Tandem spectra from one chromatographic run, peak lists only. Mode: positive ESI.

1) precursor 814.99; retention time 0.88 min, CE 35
mz: 241.98 | height: 825
mz: 243.95 | height: 390
mz: 259.94 | height: 287
mz: 341.90 | height: 315
mz: 343.85 | height: 1667
mz: 345.87 | height: 1323
mz: 347.87 | height: 501
mz: 401.96 | height: 265
mz: 437.91 | height: 7617
mz: 438.91 | height: 1554
mz: 439.86 | height: 10000
mz: 440.83 | height: 756
mz: 441.82 | height: 2001
mz: 455.00 | height: 230
mz: 455.52 | height: 546
mz: 456.56 | height: 455
mz: 457.42 | height: 586
mz: 457.74 | height: 421
mz: 459.58 | height: 209
mz: 531.73 | height: 852
mz: 531.99 | height: 923
mz: 533.03 | height: 241
mz: 533.85 | height: 1359
mz: 535.86 | height: 378
mz: 616.94 | height: 567
mz: 619.06 | height: 486
mz: 795.34 | height: 227
mz: 796.21 | height: 274

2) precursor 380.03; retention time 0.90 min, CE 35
mz: 309.91 | height: 1212
mz: 310.95 | height: 4023
mz: 311.90 | height: 10000
mz: 312.87 | height: 1171
mz: 337.77 | height: 117
mz: 339.68 | height: 228

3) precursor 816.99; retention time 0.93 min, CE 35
mz: 241.82 | height: 740
mz: 241.99 | height: 781
mz: 243.84 | height: 455
mz: 244.03 | height: 584
mz: 343.86 | height: 943
mz: 345.94 | height: 2141
mz: 347.92 | height: 719
mz: 437.87 | height: 3979
mz: 438.83 | height: 864
mz: 438.99 | height: 903
mz: 439.91 | height: 10000
mz: 440.93 | height: 1779
mz: 441.90 | height: 4675
mz: 442.73 | height: 451
mz: 442.90 | height: 463
mz: 443.82 | height: 629
mz: 457.34 | height: 638
mz: 457.72 | height: 467
mz: 531.82 | height: 756
mz: 533.52 | height: 480
mz: 533.87 | height: 1088
mz: 534.95 | height: 548
mz: 535.74 | height: 519
mz: 535.94 | height: 643
mz: 618.97 | height: 568
mz: 619.17 | height: 596
mz: 777.63 | height: 580
mz: 786.26 | height: 457

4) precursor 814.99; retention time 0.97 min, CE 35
mz: 241.95 | height: 922
mz: 244.03 | height: 576
mz: 259.82 | height: 356
mz: 341.81 | height: 415
mz: 343.74 | height: 1174
mz: 343.95 | height: 1409
mz: 345.87 | height: 1600
mz: 347.82 | height: 414
mz: 437.92 | height: 9692
mz: 438.90 | height: 1339
mz: 439.84 | height: 10000
mz: 440.87 | height: 1182
mz: 441.88 | height: 2080
mz: 455.20 | height: 332
mz: 455.41 | height: 609
mz: 456.33 | height: 306
mz: 457.50 | height: 540
mz: 531.85 | height: 1029
mz: 532.94 | height: 320
mz: 533.88 | height: 1076
mz: 534.97 | height: 379
mz: 535.85 | height: 282
mz: 609.26 | height: 354
mz: 617.02 | height: 493
mz: 618.04 | height: 350
mz: 618.70 | height: 283
mz: 618.93 | height: 450
mz: 619.09 | height: 457

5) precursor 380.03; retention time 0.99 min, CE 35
mz: 309.87 | height: 1035
mz: 310.86 | height: 3840
mz: 311.87 | height: 10000
mz: 312.85 | height: 1143
mz: 337.57 | height: 103
mz: 338.64 | height: 119
mz: 339.62 | height: 217
mz: 339.90 | height: 127

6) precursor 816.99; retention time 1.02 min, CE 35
mz: 241.88 | height: 421
mz: 242.09 | height: 438
mz: 244.00 | height: 560
mz: 341.83 | height: 260
mz: 343.91 | height: 955
mz: 345.87 | height: 1355
mz: 347.87 | height: 848
mz: 437.92 | height: 3611
mz: 438.87 | height: 997
mz: 439.91 | height: 10000
mz: 440.86 | height: 1978
mz: 441.88 | height: 3799
mz: 443.78 | height: 350
mz: 443.99 | height: 274
mz: 457.33 | height: 473
mz: 457.57 | height: 506
mz: 457.81 | height: 315
mz: 459.66 | height: 303
mz: 531.77 | height: 531
mz: 533.93 | height: 1233
mz: 534.86 | height: 340
mz: 535.82 | height: 425
mz: 619.04 | height: 618
mz: 621.05 | height: 304
mz: 720.51 | height: 266
mz: 736.41 | height: 266
mz: 786.15 | height: 277
mz: 786.44 | height: 264

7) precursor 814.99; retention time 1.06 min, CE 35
mz: 242.00 | height: 823
mz: 244.01 | height: 441
mz: 341.97 | height: 446
mz: 343.91 | height: 1296
mz: 345.88 | height: 2075
mz: 437.95 | height: 8540
mz: 438.74 | height: 942
mz: 438.97 | height: 1113
mz: 439.83 | height: 10000
mz: 440.90 | height: 936
mz: 441.82 | height: 2152
mz: 455.19 | height: 463
mz: 455.42 | height: 651
mz: 455.65 | height: 605
mz: 456.48 | height: 280
mz: 456.89 | height: 341
mz: 457.32 | height: 450
mz: 457.57 | height: 524
mz: 531.78 | height: 777
mz: 532.12 | height: 458
mz: 532.97 | height: 377
mz: 533.92 | height: 1321
mz: 535.89 | height: 324
mz: 616.99 | height: 765
mz: 618.92 | height: 422
mz: 619.12 | height: 421
mz: 738.83 | height: 298
mz: 803.99 | height: 294

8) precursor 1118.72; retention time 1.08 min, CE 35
mz: 648.40 | height: 876
mz: 689.27 | height: 1093
mz: 692.42 | height: 2551
mz: 727.67 | height: 5435
mz: 853.76 | height: 1148
mz: 908.30 | height: 1400
mz: 910.95 | height: 840
mz: 933.49 | height: 1143
mz: 975.96 | height: 2291
mz: 981.23 | height: 1290
mz: 993.33 | height: 1606
mz: 1008.39 | height: 1558
mz: 1021.30 | height: 1392
mz: 1039.43 | height: 780
mz: 1041.85 | height: 5591
mz: 1043.51 | height: 1804
mz: 1043.91 | height: 789
mz: 1044.40 | height: 1646
mz: 1064.45 | height: 2013
mz: 1068.22 | height: 2698
mz: 1068.64 | height: 1051
mz: 1072.48 | height: 1131
mz: 1083.12 | height: 848
mz: 1083.39 | height: 2391
mz: 1099.94 | height: 1914
mz: 1100.63 | height: 1870
mz: 1101.08 | height: 8057
mz: 1101.48 | height: 10000

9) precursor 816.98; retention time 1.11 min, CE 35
mz: 241.95 | height: 1035
mz: 243.91 | height: 522
mz: 343.87 | height: 1132
mz: 344.73 | height: 253
mz: 345.82 | height: 1359
mz: 347.82 | height: 795
mz: 349.92 | height: 306
mz: 437.90 | height: 4438
mz: 438.88 | height: 974
mz: 439.83 | height: 10000
mz: 440.85 | height: 1371
mz: 441.82 | height: 4373
mz: 442.86 | height: 439
mz: 443.86 | height: 617
mz: 455.31 | height: 252
mz: 457.32 | height: 642
mz: 457.65 | height: 654
mz: 459.59 | height: 402
mz: 531.95 | height: 699
mz: 533.87 | height: 1376
mz: 534.97 | height: 220
mz: 535.86 | height: 767
mz: 616.92 | height: 257
mz: 619.04 | height: 606
mz: 621.05 | height: 419
mz: 736.24 | height: 220
mz: 777.80 | height: 268
mz: 786.37 | height: 383

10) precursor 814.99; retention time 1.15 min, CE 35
mz: 242.04 | height: 1123
mz: 259.76 | height: 299
mz: 342.00 | height: 305
mz: 343.87 | height: 1802
mz: 345.86 | height: 1888
mz: 347.75 | height: 292
mz: 437.92 | height: 9219
mz: 438.75 | height: 1006
mz: 438.95 | height: 1392
mz: 439.90 | height: 10000
mz: 440.90 | height: 1219
mz: 441.85 | height: 2910
mz: 455.30 | height: 804
mz: 457.01 | height: 379
mz: 457.25 | height: 581
mz: 457.54 | height: 697
mz: 472.64 | height: 524
mz: 531.82 | height: 1057
mz: 533.85 | height: 1223
mz: 534.07 | height: 573
mz: 535.93 | height: 350
mz: 616.93 | height: 554
mz: 618.74 | height: 505
mz: 619.06 | height: 493
mz: 620.96 | height: 321
mz: 738.30 | height: 441
mz: 738.80 | height: 486
mz: 804.28 | height: 310

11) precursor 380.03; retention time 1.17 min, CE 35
mz: 309.94 | height: 1190
mz: 310.92 | height: 4680
mz: 311.90 | height: 10000
mz: 312.86 | height: 1340
mz: 338.69 | height: 138
mz: 339.37 | height: 121
mz: 339.69 | height: 208
mz: 350.49 | height: 106

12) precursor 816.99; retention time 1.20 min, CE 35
mz: 241.91 | height: 1484
mz: 243.89 | height: 645
mz: 343.91 | height: 1392
mz: 344.99 | height: 400
mz: 345.88 | height: 1752
mz: 347.87 | height: 726
mz: 437.82 | height: 6367
mz: 438.87 | height: 1306
mz: 439.87 | height: 10000
mz: 440.91 | height: 2211
mz: 441.88 | height: 5093
mz: 442.94 | height: 681
mz: 443.87 | height: 998
mz: 455.09 | height: 388
mz: 457.02 | height: 443
mz: 457.33 | height: 548
mz: 457.57 | height: 486
mz: 459.33 | height: 425
mz: 531.90 | height: 1104
mz: 533.56 | height: 792
mz: 533.91 | height: 1405
mz: 535.85 | height: 683
mz: 618.81 | height: 674
mz: 619.06 | height: 688
mz: 722.40 | height: 393
mz: 736.18 | height: 478
mz: 778.23 | height: 429
mz: 786.84 | height: 533

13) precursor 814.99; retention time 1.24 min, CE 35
mz: 241.96 | height: 1113
mz: 244.10 | height: 478
mz: 309.91 | height: 346
mz: 343.90 | height: 1304
mz: 344.82 | height: 311
mz: 345.92 | height: 1853
mz: 347.73 | height: 367
mz: 347.95 | height: 392
mz: 437.86 | height: 9580
mz: 438.64 | height: 1096
mz: 438.86 | height: 1396
mz: 439.82 | height: 10000
mz: 440.91 | height: 889
mz: 441.86 | height: 2383
mz: 455.48 | height: 466
mz: 455.75 | height: 461
mz: 457.19 | height: 419
mz: 457.35 | height: 358
mz: 457.81 | height: 579
mz: 531.82 | height: 1060
mz: 533.89 | height: 1786
mz: 535.64 | height: 298
mz: 616.98 | height: 448
mz: 618.89 | height: 610
mz: 737.70 | height: 611
mz: 738.89 | height: 420
mz: 790.26 | height: 408
mz: 804.27 | height: 505

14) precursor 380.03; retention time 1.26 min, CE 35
mz: 309.91 | height: 1222
mz: 310.91 | height: 3875
mz: 311.90 | height: 10000
mz: 312.88 | height: 1259
mz: 337.71 | height: 129
mz: 338.72 | height: 177
mz: 339.64 | height: 203

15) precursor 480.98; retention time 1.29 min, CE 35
mz: 437.95 | height: 199
mz: 438.95 | height: 1165
mz: 439.91 | height: 10000
mz: 440.86 | height: 1615
mz: 455.95 | height: 101
mz: 456.35 | height: 174
mz: 457.10 | height: 570
mz: 457.57 | height: 711
mz: 458.18 | height: 110
mz: 458.44 | height: 136

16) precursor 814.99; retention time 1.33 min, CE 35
mz: 241.91 | height: 914
mz: 244.05 | height: 324
mz: 341.73 | height: 408
mz: 341.90 | height: 417
mz: 342.90 | height: 345
mz: 343.92 | height: 1710
mz: 345.87 | height: 1830
mz: 347.87 | height: 261
mz: 437.90 | height: 8633
mz: 438.56 | height: 582
mz: 438.90 | height: 1497
mz: 439.90 | height: 10000
mz: 440.85 | height: 1582
mz: 441.87 | height: 2412
mz: 455.08 | height: 302
mz: 455.34 | height: 499
mz: 455.57 | height: 502
mz: 457.21 | height: 478
mz: 457.65 | height: 535
mz: 531.84 | height: 1157
mz: 533.74 | height: 930
mz: 534.01 | height: 1212
mz: 535.83 | height: 338
mz: 617.11 | height: 281
mz: 618.85 | height: 578
mz: 619.09 | height: 436
mz: 720.66 | height: 290
mz: 738.77 | height: 349

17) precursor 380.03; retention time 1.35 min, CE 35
mz: 309.89 | height: 1262
mz: 310.87 | height: 3887
mz: 311.85 | height: 10000
mz: 312.82 | height: 1147
mz: 337.86 | height: 156
mz: 338.68 | height: 133
mz: 338.95 | height: 155
mz: 339.65 | height: 240

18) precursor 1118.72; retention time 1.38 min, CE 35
mz: 410.12 | height: 748
mz: 485.91 | height: 1289
mz: 647.55 | height: 1068
mz: 666.18 | height: 1097
mz: 670.14 | height: 464
mz: 871.61 | height: 871
mz: 876.86 | height: 680
mz: 884.14 | height: 729
mz: 890.69 | height: 896
mz: 898.60 | height: 1096
mz: 931.68 | height: 1178
mz: 936.96 | height: 1042
mz: 946.95 | height: 479
mz: 964.00 | height: 1335
mz: 981.59 | height: 1191
mz: 985.14 | height: 641
mz: 1004.95 | height: 1105
mz: 1022.32 | height: 877
mz: 1043.31 | height: 809
mz: 1060.50 | height: 804
mz: 1070.76 | height: 1519
mz: 1081.05 | height: 1945
mz: 1081.48 | height: 1899
mz: 1092.70 | height: 2693
mz: 1099.36 | height: 1586
mz: 1100.55 | height: 801
mz: 1100.98 | height: 7261
mz: 1101.36 | height: 10000

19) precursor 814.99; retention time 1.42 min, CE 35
mz: 241.92 | height: 1083
mz: 243.87 | height: 490
mz: 342.00 | height: 675
mz: 343.86 | height: 1278
mz: 344.86 | height: 300
mz: 345.93 | height: 1516
mz: 437.86 | height: 9414
mz: 438.86 | height: 1698
mz: 439.85 | height: 10000
mz: 440.87 | height: 827
mz: 441.83 | height: 2468
mz: 455.26 | height: 547
mz: 455.45 | height: 561
mz: 455.67 | height: 525
mz: 456.60 | height: 332
mz: 456.87 | height: 279
mz: 457.35 | height: 557
mz: 457.68 | height: 555
mz: 457.90 | height: 355
mz: 531.87 | height: 1555
mz: 533.82 | height: 1080
mz: 533.99 | height: 925
mz: 535.90 | height: 423
mz: 617.04 | height: 632
mz: 619.01 | height: 475
mz: 621.00 | height: 401
mz: 681.64 | height: 378
mz: 737.82 | height: 276

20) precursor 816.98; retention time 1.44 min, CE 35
mz: 241.79 | height: 513
mz: 242.02 | height: 493
mz: 243.91 | height: 381
mz: 341.93 | height: 381
mz: 343.91 | height: 950
mz: 345.90 | height: 1782
mz: 346.73 | height: 283
mz: 346.91 | height: 315
mz: 347.86 | height: 853
mz: 437.83 | height: 3557
mz: 438.82 | height: 811
mz: 439.85 | height: 10000
mz: 440.90 | height: 1389
mz: 441.92 | height: 4446
mz: 442.82 | height: 508
mz: 443.89 | height: 463
mz: 457.16 | height: 478
mz: 457.50 | height: 916
mz: 459.42 | height: 271
mz: 531.82 | height: 663
mz: 533.87 | height: 1216
mz: 534.78 | height: 242
mz: 535.86 | height: 583
mz: 617.13 | height: 341
mz: 619.03 | height: 549
mz: 619.92 | height: 263
mz: 621.01 | height: 437
mz: 778.03 | height: 228

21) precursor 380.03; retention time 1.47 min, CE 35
mz: 309.86 | height: 1026
mz: 310.88 | height: 3782
mz: 311.83 | height: 10000
mz: 312.87 | height: 1193
mz: 337.71 | height: 125
mz: 338.89 | height: 110
mz: 339.47 | height: 109
mz: 339.72 | height: 205
mz: 360.73 | height: 103

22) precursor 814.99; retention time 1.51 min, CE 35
mz: 241.89 | height: 825
mz: 243.86 | height: 407
mz: 244.11 | height: 308
mz: 341.95 | height: 346
mz: 343.86 | height: 2095
mz: 344.78 | height: 450
mz: 345.87 | height: 1608
mz: 347.78 | height: 538
mz: 437.91 | height: 10000
mz: 438.87 | height: 1984
mz: 439.81 | height: 9839
mz: 440.89 | height: 1004
mz: 441.85 | height: 2373
mz: 454.97 | height: 307
mz: 455.40 | height: 417
mz: 456.78 | height: 368
mz: 457.20 | height: 608
mz: 457.42 | height: 950
mz: 459.25 | height: 369
mz: 531.62 | height: 814
mz: 531.92 | height: 1494
mz: 532.76 | height: 485
mz: 532.99 | height: 416
mz: 533.85 | height: 1774
mz: 535.84 | height: 508
mz: 616.99 | height: 510
mz: 618.88 | height: 561
mz: 619.09 | height: 594

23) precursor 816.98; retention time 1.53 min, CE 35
mz: 241.97 | height: 847
mz: 244.01 | height: 466
mz: 259.86 | height: 204
mz: 341.87 | height: 271
mz: 343.85 | height: 889
mz: 344.87 | height: 272
mz: 345.82 | height: 1326
mz: 347.87 | height: 941
mz: 437.91 | height: 4275
mz: 438.93 | height: 1052
mz: 439.86 | height: 10000
mz: 440.85 | height: 2198
mz: 441.82 | height: 4353
mz: 442.81 | height: 428
mz: 443.86 | height: 399
mz: 455.28 | height: 207
mz: 455.67 | height: 390
mz: 457.49 | height: 635
mz: 459.34 | height: 214
mz: 531.86 | height: 538
mz: 532.64 | height: 204
mz: 533.86 | height: 1450
mz: 534.97 | height: 378
mz: 535.78 | height: 682
mz: 619.00 | height: 776
mz: 621.03 | height: 489
mz: 679.64 | height: 226
mz: 786.37 | height: 396

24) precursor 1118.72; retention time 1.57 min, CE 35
mz: 358.91 | height: 514
mz: 406.23 | height: 934
mz: 457.00 | height: 1031
mz: 538.13 | height: 481
mz: 607.87 | height: 1088
mz: 609.12 | height: 3337
mz: 666.03 | height: 2184
mz: 741.77 | height: 913
mz: 794.31 | height: 1821
mz: 868.55 | height: 584
mz: 907.40 | height: 1417
mz: 980.69 | height: 1238
mz: 980.94 | height: 789
mz: 981.15 | height: 587
mz: 1028.40 | height: 1892
mz: 1039.36 | height: 2028
mz: 1043.33 | height: 1476
mz: 1054.22 | height: 1759
mz: 1062.73 | height: 1401
mz: 1070.66 | height: 2245
mz: 1071.01 | height: 1581
mz: 1071.14 | height: 1638
mz: 1073.73 | height: 1248
mz: 1098.31 | height: 1042
mz: 1099.41 | height: 2864
mz: 1100.50 | height: 783
mz: 1101.24 | height: 9067
mz: 1101.45 | height: 10000

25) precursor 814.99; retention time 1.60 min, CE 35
mz: 241.99 | height: 1506
mz: 243.95 | height: 384
mz: 341.95 | height: 456
mz: 343.84 | height: 2325
mz: 345.83 | height: 1439
mz: 347.87 | height: 598
mz: 404.09 | height: 249
mz: 437.90 | height: 9248
mz: 438.90 | height: 2681
mz: 439.86 | height: 10000
mz: 440.92 | height: 1066
mz: 441.90 | height: 2742
mz: 455.23 | height: 408
mz: 455.51 | height: 464
mz: 455.82 | height: 253
mz: 457.08 | height: 287
mz: 457.49 | height: 448
mz: 457.73 | height: 362
mz: 531.88 | height: 1367
mz: 533.87 | height: 1252
mz: 534.90 | height: 263
mz: 535.92 | height: 570
mz: 549.87 | height: 229
mz: 616.64 | height: 272
mz: 616.96 | height: 365
mz: 618.91 | height: 355
mz: 620.94 | height: 257
mz: 738.85 | height: 258

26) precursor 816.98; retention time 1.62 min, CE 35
mz: 241.99 | height: 924
mz: 244.00 | height: 724
mz: 343.81 | height: 600
mz: 344.08 | height: 291
mz: 345.70 | height: 1184
mz: 345.94 | height: 1098
mz: 347.85 | height: 754
mz: 437.85 | height: 3362
mz: 438.80 | height: 930
mz: 439.77 | height: 10000
mz: 440.87 | height: 1212
mz: 441.28 | height: 274
mz: 441.87 | height: 4595
mz: 442.78 | height: 635
mz: 443.84 | height: 513
mz: 455.31 | height: 268
mz: 455.65 | height: 352
mz: 457.38 | height: 744
mz: 457.85 | height: 334
mz: 458.44 | height: 295
mz: 459.43 | height: 437
mz: 459.82 | height: 395
mz: 531.84 | height: 473
mz: 533.87 | height: 1276
mz: 535.86 | height: 757
mz: 618.77 | height: 352
mz: 619.01 | height: 756
mz: 620.92 | height: 309

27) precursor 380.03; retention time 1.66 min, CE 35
mz: 309.92 | height: 1121
mz: 310.87 | height: 3904
mz: 311.91 | height: 10000
mz: 312.87 | height: 1318
mz: 338.92 | height: 141
mz: 339.67 | height: 225
mz: 362.80 | height: 132

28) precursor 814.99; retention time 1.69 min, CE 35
mz: 241.91 | height: 1017
mz: 243.81 | height: 405
mz: 244.10 | height: 317
mz: 341.96 | height: 541
mz: 343.83 | height: 1523
mz: 345.92 | height: 1790
mz: 347.88 | height: 531
mz: 401.95 | height: 380
mz: 437.90 | height: 8833
mz: 438.91 | height: 1530
mz: 439.83 | height: 10000
mz: 440.82 | height: 1210
mz: 441.82 | height: 2305
mz: 455.01 | height: 263
mz: 455.36 | height: 541
mz: 457.28 | height: 321
mz: 457.63 | height: 498
mz: 531.86 | height: 1089
mz: 534.00 | height: 1161
mz: 535.74 | height: 370
mz: 536.02 | height: 342
mz: 616.99 | height: 479
mz: 619.10 | height: 577
mz: 621.03 | height: 363
mz: 738.48 | height: 328
mz: 796.03 | height: 337
mz: 796.54 | height: 286
mz: 804.31 | height: 291

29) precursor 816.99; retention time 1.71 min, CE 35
mz: 241.95 | height: 1044
mz: 243.94 | height: 729
mz: 343.87 | height: 1184
mz: 345.71 | height: 1436
mz: 345.91 | height: 1722
mz: 347.86 | height: 776
mz: 437.91 | height: 5664
mz: 438.94 | height: 1093
mz: 439.85 | height: 10000
mz: 440.87 | height: 1890
mz: 441.86 | height: 4331
mz: 442.96 | height: 464
mz: 443.85 | height: 495
mz: 455.49 | height: 383
mz: 457.48 | height: 956
mz: 458.62 | height: 276
mz: 459.50 | height: 543
mz: 531.81 | height: 722
mz: 533.93 | height: 1063
mz: 534.88 | height: 579
mz: 535.85 | height: 662
mz: 536.07 | height: 607
mz: 616.79 | height: 353
mz: 619.04 | height: 395
mz: 619.27 | height: 272
mz: 679.71 | height: 500
mz: 722.30 | height: 321
mz: 722.60 | height: 336

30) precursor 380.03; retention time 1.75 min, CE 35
mz: 309.87 | height: 1013
mz: 310.94 | height: 4016
mz: 311.88 | height: 10000
mz: 312.87 | height: 1335
mz: 337.82 | height: 132
mz: 338.68 | height: 123
mz: 338.94 | height: 136
mz: 339.72 | height: 219

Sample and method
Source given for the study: Lotus japonicus
Instrument: LTQ-FT (Thermo Fisher Scientific)
Sample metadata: ecotype: MG-20; organism: Lotus japonicus; tissue: leaf
Project: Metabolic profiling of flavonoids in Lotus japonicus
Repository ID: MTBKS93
